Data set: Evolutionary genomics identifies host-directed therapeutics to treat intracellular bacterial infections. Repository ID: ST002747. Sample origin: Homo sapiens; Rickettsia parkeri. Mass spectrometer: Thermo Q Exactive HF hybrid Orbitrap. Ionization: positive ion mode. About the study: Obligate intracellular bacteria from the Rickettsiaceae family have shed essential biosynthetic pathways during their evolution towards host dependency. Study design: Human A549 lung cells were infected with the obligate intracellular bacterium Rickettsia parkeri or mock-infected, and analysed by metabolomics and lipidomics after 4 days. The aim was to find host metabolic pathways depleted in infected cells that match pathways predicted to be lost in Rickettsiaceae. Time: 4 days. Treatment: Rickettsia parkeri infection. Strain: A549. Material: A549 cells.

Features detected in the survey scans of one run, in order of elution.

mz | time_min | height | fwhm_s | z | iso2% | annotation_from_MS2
862.7861 | 10.76 | 9.9e7 | 8 | 1 | 20 | TG 51:2, C54H100O6 [M+NH4]+
806.7599 | 10.76 | 3.4e7 | 9 | 1 | 17 |
906.7956 | 10.76 | 1.7e7 | 6 | 1 | - |
832.7756 | 10.78 | 3.3e7 | 10 | 1 | 19 |
888.8016 | 10.78 | 9.1e7 | 9 | 1 | 22 | TG 53:3, C56H102O6 [M+NH4]+
927.8204 | 10.79 | 1.5e8 | 11 | - | - |
926.8171 | 10.82 | 2.3e8 | 11 | - | - | TG 56:5, C59H104O6 [M+NH4]+
1010.9105 | 10.82 | 1.2e7 | 11 | 1 | - |
996.8953 | 10.83 | 1.3e7 | 12 | 1 | - |
952.8319 | 10.85 | 9.8e7 | 10 | 1 | 27 | TG 58:6, C61H106O6 [M+NH4]+
908.8069 | 10.86 | 1.5e8 | 5 | 1 | 24 |
882.7916 | 10.86 | 1.0e8 | 5 | 1 | - | C57H104NO5+
934.8220 | 10.86 | 3.3e7 | 6 | 1 | 30 |
914.8164 | 10.86 | 3.2e7 | 10 | 1 | - | TG 55:4, C58H104O6 [M+NH4]+
978.8457 | 10.87 | 4.1e7 | 8 | 1 | - | C63H112NO6+
940.8325 | 10.91 | 1.7e7 | 9 | 1 | - | TG 57:5, C60H106O6 [M+NH4]+
1004.8630 | 10.91 | 1.5e7 | 18 | 1 | - | TG 62:8, C65H110O6 [M+NH4]+
825.7736 | 10.92 | 1.2e7 | 6 | 1 | - |
920.8643 | 10.92 | 5.3e7 | 6 | 1 | 21 |
934.8786 | 10.92 | 3.8e7 | 6 | 1 | 24 |
850.7861 | 10.94 | 5.5e8 | 6 | 1 | 19 |
946.8797 | 10.94 | 9.6e7 | 8 | 1 | 24 |
824.7707 | 10.94 | 2.0e7 | 6 | - | - |
932.8634 | 10.94 | 1.6e7 | 9 | 1 | - | C59H114NO6+
960.8947 | 10.94 | 6.6e7 | 9 | 1 | 24 |
917.8281 | 10.94 | 2.2e7 | 7 | 1 | 26 |
906.8393 | 10.95 | 1.3e7 | 9 | - | - |
876.8018 | 10.96 | 1.3e9 | 8 | 1 | 20 | TG 52:2, C55H102O6 [M+NH4]+
577.5188 | 10.96 | 2.4e7 | 7 | 1 | 11 | C37H69O4+
603.5344 | 10.96 | 1.4e7 | 8 | 1 | - | C39H71O4+
902.8172 | 10.97 | 8.2e8 | 9 | 1 | 23 | TG 54:3, C57H104O6 [M+NH4]+
943.8445 | 10.99 | 1.4e7 | 8 | 1 | - |
972.8952 | 11.00 | 5.8e7 | 9 | 1 | 26 | C62H118NO6+
986.9108 | 11.00 | 4.4e7 | 10 | 1 | 24 |
881.7566 | 11.00 | 1.6e7 | 11 | 1 | - |
369.3515 | 11.01 | 3.1e7 | 4 | 1 | 5 | C27H45+
884.8061 | 11.02 | 3.1e7 | 7 | 1 | - |
907.7728 | 11.02 | 1.9e7 | 7 | 1 | 19 |
858.7911 | 11.03 | 1.3e7 | 19 | 1 | - | C55H104NO5+
998.9109 | 11.04 | 1.6e7 | 9 | 1 | - |
928.8327 | 11.06 | 2.6e8 | 11 | 1 | 24 | TG 56:4, C59H106O6 [M+NH4]+
1012.9259 | 11.08 | 1.5e7 | 10 | - | - |
808.7755 | 11.11 | 7.6e7 | 8 | 1 | 18 | C51H98O5 [M+NH4]+
954.8484 | 11.12 | 1.4e8 | 9 | 1 | 27 | TG 58:5, C61H108O6 [M+NH4]+
864.8010 | 11.12 | 3.0e7 | 9 | 1 | 20 | TG 51:1, C54H102O6 [M+NH4]+
890.8170 | 11.13 | 7.2e7 | 8 | - | - |
834.7912 | 11.14 | 1.4e8 | 8 | 1 | 19 | C53H104NO5+
563.5400 | 11.14 | 1.6e7 | 8 | - | - |
904.8700 | 11.14 | 1.4e7 | 7 | 1 | 22 |
918.8856 | 11.14 | 1.2e7 | 8 | 1 | 24 |
891.8203 | 11.15 | 4.6e7 | 8 | 1 | 9 |
860.8069 | 11.16 | 8.2e7 | 7 | 1 | 21 | C55H102O5 [M+NH4]+
916.8326 | 11.16 | 6.2e7 | 7 | 1 | 21 | TG 55:3, C58H106O6 [M+NH4]+
980.8636 | 11.19 | 6.9e7 | 8 | 1 | 27 | C63H114NO6+
1006.8785 | 11.20 | 2.8e7 | 9 | 1 | - | C65H116NO6+
942.8478 | 11.20 | 1.8e7 | 11 | 1 | - | TG 57:4, C60H108O6 [M+NH4]+
910.8236 | 11.25 | 5.4e7 | 6 | 1 | - |
936.8390 | 11.25 | 5.1e7 | 6 | 1 | - |
886.8224 | 11.27 | 3.5e7 | 10 | 1 | - |
912.8365 | 11.27 | 2.9e7 | 13 | - | - |
913.8409 | 11.30 | 1.7e7 | 12 | - | - |
909.7882 | 11.30 | 1.4e7 | 8 | - | - | C57H106O6 [M+Na]+
948.8955 | 11.32 | 2.9e7 | 6 | 1 | 22 |
962.9098 | 11.32 | 2.4e7 | 6 | 1 | 25 |
878.8177 | 11.33 | 2.8e8 | 6 | 1 | 20 | TG 52:1, C55H104O6 [M+NH4]+
988.9263 | 11.33 | 4.0e7 | 7 | 1 | 26 |
904.8332 | 11.33 | 5.5e8 | 7 | 1 | 22 | TG 54:2, C57H106O6 [M+NH4]+
974.9113 | 11.33 | 4.6e7 | 7 | 1 | 26 |
930.8486 | 11.34 | 3.5e8 | 8 | 1 | 24 |
1000.9268 | 11.34 | 2.5e7 | 8 | 1 | 27 |
1014.9421 | 11.34 | 2.1e7 | 9 | 1 | 29 | C65H124NO6+
957.8673 | 11.38 | 8.9e7 | 10 | 1 | - |
956.8641 | 11.40 | 1.3e8 | 10 | - | - | TG 58:4, C61H110O6 [M+NH4]+
938.8536 | 11.40 | 1.9e7 | 11 | 1 | - |
1032.8956 | 11.45 | 1.3e7 | 7 | 1 | - |
982.8797 | 11.46 | 6.4e7 | 10 | 1 | 27 | TG 60:5, C63H112O6 [M+NH4]+
836.8072 | 11.46 | 1.7e8 | 6 | 1 | 19 |
862.8227 | 11.46 | 1.6e8 | 7 | 1 | 22 |
810.7915 | 11.46 | 3.9e7 | 5 | 1 | 16 |
563.5401 | 11.46 | 3.4e7 | 6 | 1 | - |
537.5240 | 11.46 | 1.9e7 | 5 | 1 | - |
920.9009 | 11.46 | 1.7e7 | 7 | 1 | 27 |
906.8854 | 11.46 | 1.7e7 | 6 | 1 | 22 |
946.9168 | 11.46 | 1.3e7 | 8 | 1 | 26 |
932.9016 | 11.46 | 1.2e7 | 8 | 1 | 24 |
589.5557 | 11.46 | 1.2e7 | 6 | 1 | - |
918.8471 | 11.49 | 2.4e7 | 8 | 1 | 21 | C58H112NO6+
888.8384 | 11.49 | 4.2e7 | 11 | 1 | 27 | C57H106O5 [M+NH4]+
1008.8951 | 11.50 | 3.8e7 | 8 | 1 | 30 | C65H118NO6+
944.8637 | 11.50 | 2.3e7 | 7 | 1 | - |
914.8541 | 11.61 | 2.8e7 | 8 | 1 | 27 |
932.8645 | 11.66 | 2.1e8 | 6 | 1 | 23 | TG 56:2, C59H110O6 [M+NH4]+
958.8800 | 11.67 | 2.4e8 | 7 | 1 | 26 | TG 58:3, C61H112O6 [M+NH4]+
906.8489 | 11.67 | 7.7e7 | 6 | 1 | 21 | TG 54:1, C57H108O6 [M+NH4]+
1042.9737 | 11.67 | 1.8e7 | 9 | 1 | 31 | C67H128NO6+
1016.9575 | 11.67 | 1.8e7 | 8 | 1 | 28 |
1028.9581 | 11.67 | 1.6e7 | 9 | 1 | - |
1002.9426 | 11.67 | 1.6e7 | 8 | 1 | - | C64H124NO6+
984.8954 | 11.69 | 1.1e8 | 8 | 1 | 29 | TG 60:4, C63H114O6 [M+NH4]+
1010.9109 | 11.79 | 3.0e7 | 13 | 1 | - | TG 62:5, C65H116O6 [M+NH4]+
1036.9261 | 11.81 | 1.8e7 | 9 | 1 | - | C67H122NO6+
864.8385 | 11.81 | 7.7e7 | 5 | 1 | 20 |
891.8572 | 11.81 | 3.6e7 | 6 | - | - |
838.8228 | 11.82 | 2.0e7 | 5 | 1 | 19 |
946.8790 | 11.82 | 1.7e7 | 7 | 1 | 24 |
890.8541 | 11.84 | 5.4e7 | 6 | - | - | C57H112NO5+
916.8695 | 11.84 | 2.3e7 | 8 | 1 | 26 |
972.8952 | 11.84 | 2.3e7 | 6 | 1 | - | TG 59:3, C62H114O6 [M+NH4]+
892.8614 | 11.84 | 1.2e7 | 6 | - | - |
942.8849 | 11.90 | 1.4e7 | 7 | 1 | - | C61H116NO5+
986.9110 | 11.93 | 3.9e8 | 5 | 1 | 26 | TG 60:3, C63H116O6 [M+NH4]+
960.8956 | 11.93 | 3.0e8 | 5 | 1 | 25 | TG 58:2, C61H114O6 [M+NH4]+
1056.9892 | 11.93 | 2.8e7 | 5 | 1 | - |
1071.0047 | 11.93 | 2.8e7 | 5 | 1 | 32 |
1044.9886 | 11.93 | 2.6e7 | 5 | 1 | 28 |
1030.9732 | 11.93 | 2.5e7 | 5 | 1 | 29 |
1012.9264 | 11.93 | 1.2e8 | 6 | 1 | 30 | TG 62:4, C65H118O6 [M+NH4]+
934.8799 | 11.95 | 6.9e7 | 4 | 1 | 23 |
1038.9420 | 11.99 | 3.4e7 | 7 | 1 | - | C67H124NO6+
1064.9563 | 11.99 | 1.6e7 | 6 | 1 | - |
1000.9267 | 12.01 | 3.5e7 | 5 | 1 | - | TG 61:3, C64H118O6 [M+NH4]+
918.8853 | 12.02 | 4.6e7 | 4 | 1 | 22 | C59H112O5 [M+NH4]+
974.9111 | 12.02 | 3.9e7 | 4 | 1 | 22 |
892.8697 | 12.02 | 3.9e7 | 4 | 1 | 21 | C57H114NO5+
944.9009 | 12.02 | 2.3e7 | 4 | 1 | 25 | C61H118NO5+
948.8946 | 12.02 | 1.6e7 | 4 | 1 | 22 |
1020.9334 | 12.04 | 3.5e7 | 3 | 1 | - |
1014.9422 | 12.06 | 3.0e8 | 4 | 1 | 28 | TG 62:3, C65H120O6 [M+NH4]+
1073.0205 | 12.06 | 2.9e7 | 4 | 1 | 28 |
1099.0360 | 12.06 | 2.4e7 | 4 | 1 | 33 |
1085.0205 | 12.06 | 2.3e7 | 4 | 1 | - |
994.9200 | 12.06 | 1.5e7 | 4 | 1 | - |
988.9270 | 12.07 | 3.2e8 | 4 | 1 | 26 | TG 60:2, C63H118O6 [M+NH4]+
1040.9573 | 12.07 | 5.1e7 | 5 | 1 | - | C67H126NO6+
1059.0049 | 12.07 | 2.8e7 | 4 | 1 | - |
962.9115 | 12.08 | 1.3e8 | 3 | 1 | 24 | TG 58:1, C61H116O6 [M+NH4]+
1047.0041 | 12.08 | 1.3e7 | 3 | 1 | 20 |
1066.9725 | 12.10 | 2.1e7 | 5 | 1 | - |
1028.9571 | 12.11 | 2.0e7 | 4 | 1 | 29 |
946.9168 | 12.12 | 4.5e7 | 4 | 1 | 24 |
1002.9419 | 12.12 | 3.4e7 | 4 | 1 | 24 | TG 61:2, C64H120O6 [M+NH4]+
972.9323 | 12.12 | 2.4e7 | 4 | 1 | - |
920.9010 | 12.12 | 2.4e7 | 3 | 1 | 24 | C59H118NO5+
976.9262 | 12.12 | 1.8e7 | 3 | 1 | 25 |
1048.9634 | 12.14 | 1.9e7 | 4 | 1 | - | C69H126NO5+
1042.9734 | 12.15 | 9.0e7 | 3 | 1 | 30 |
1022.9487 | 12.15 | 3.2e7 | 3 | 1 | - |
1068.9882 | 12.15 | 2.4e7 | 4 | 1 | - |
1016.9582 | 12.16 | 1.7e8 | 3 | 1 | 28 | TG 62:2, C65H122O6 [M+NH4]+
1101.0520 | 12.16 | 1.7e7 | 3 | 1 | 34 |
1087.0363 | 12.16 | 1.7e7 | 4 | 1 | 29 |
990.9426 | 12.17 | 1.1e8 | 3 | 1 | 27 |
1000.9630 | 12.19 | 1.4e7 | 4 | 1 | - |
974.9481 | 12.20 | 5.2e7 | 3 | 1 | 25 |
948.9325 | 12.20 | 3.1e7 | 3 | 1 | 22 |
1050.9775 | 12.20 | 1.2e7 | 7 | 1 | - | C69H128NO5+
1097.0180 | 12.21 | 1.3e7 | 3 | 1 | - |
1071.0043 | 12.22 | 3.2e7 | 3 | 1 | 29 |
1044.9878 | 12.23 | 3.2e7 | 3 | 1 | 30 |
1018.9717 | 12.23 | 2.0e7 | 2 | 1 | 27 |
1002.9794 | 12.26 | 1.8e7 | 3 | 1 | 27 |
976.9640 | 12.27 | 2.3e7 | 2 | 1 | 25 |
1099.0350 | 12.27 | 1.7e7 | 3 | 1 | 36 |
